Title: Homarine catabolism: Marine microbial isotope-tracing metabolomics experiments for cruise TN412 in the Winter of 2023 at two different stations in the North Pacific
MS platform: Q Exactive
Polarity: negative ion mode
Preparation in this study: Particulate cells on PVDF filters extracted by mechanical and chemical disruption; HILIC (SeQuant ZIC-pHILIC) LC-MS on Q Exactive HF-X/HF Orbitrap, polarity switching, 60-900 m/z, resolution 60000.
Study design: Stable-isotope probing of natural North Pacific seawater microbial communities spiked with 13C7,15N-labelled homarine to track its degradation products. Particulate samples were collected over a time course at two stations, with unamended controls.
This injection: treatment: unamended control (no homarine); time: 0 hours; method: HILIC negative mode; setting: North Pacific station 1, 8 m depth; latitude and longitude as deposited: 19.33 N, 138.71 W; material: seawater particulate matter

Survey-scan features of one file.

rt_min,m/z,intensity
22.25,156.041,8.7e4
22.25,243.100,8.5e4
22.25,115.050,8.4e4
22.25,151.070,7.8e4
22.25,121.003,6.5e4
22.25,154.025,5.3e4
22.25,195.088,5.2e4
22.25,124.059,5.0e4
22.25,231.100,4.8e4
22.26,178.062,2.1e5
22.26,176.046,1.4e5
22.26,273.111,4.7e4
22.30,214.081,1.0e5
22.31,61.017,1.3e5
22.33,61.036,9.8e4
22.34,257.116,7.2e4
22.34,110.071,4.9e4
22.36,160.062,1.6e5
22.36,64.018,7.0e4
22.36,213.089,5.8e4
22.37,76.003,2.3e5
22.37,135.019,1.4e5
22.37,132.019,1.4e5
22.37,174.078,1.4e5
22.37,126.030,1.3e5
22.37,200.057,1.2e5
22.37,97.003,1.2e5
22.37,178.073,7.8e4
22.37,206.068,7.3e4
22.37,152.082,7.1e4
22.37,137.071,7.0e4
22.37,148.070,5.1e4
22.39,111.055,5.2e5
22.39,69.008,4.4e5
22.39,116.024,4.0e5
22.39,67.029,3.5e5
22.39,140.046,3.4e5
22.39,139.050,2.9e5
22.39,138.030,2.6e5
22.39,134.071,2.5e5
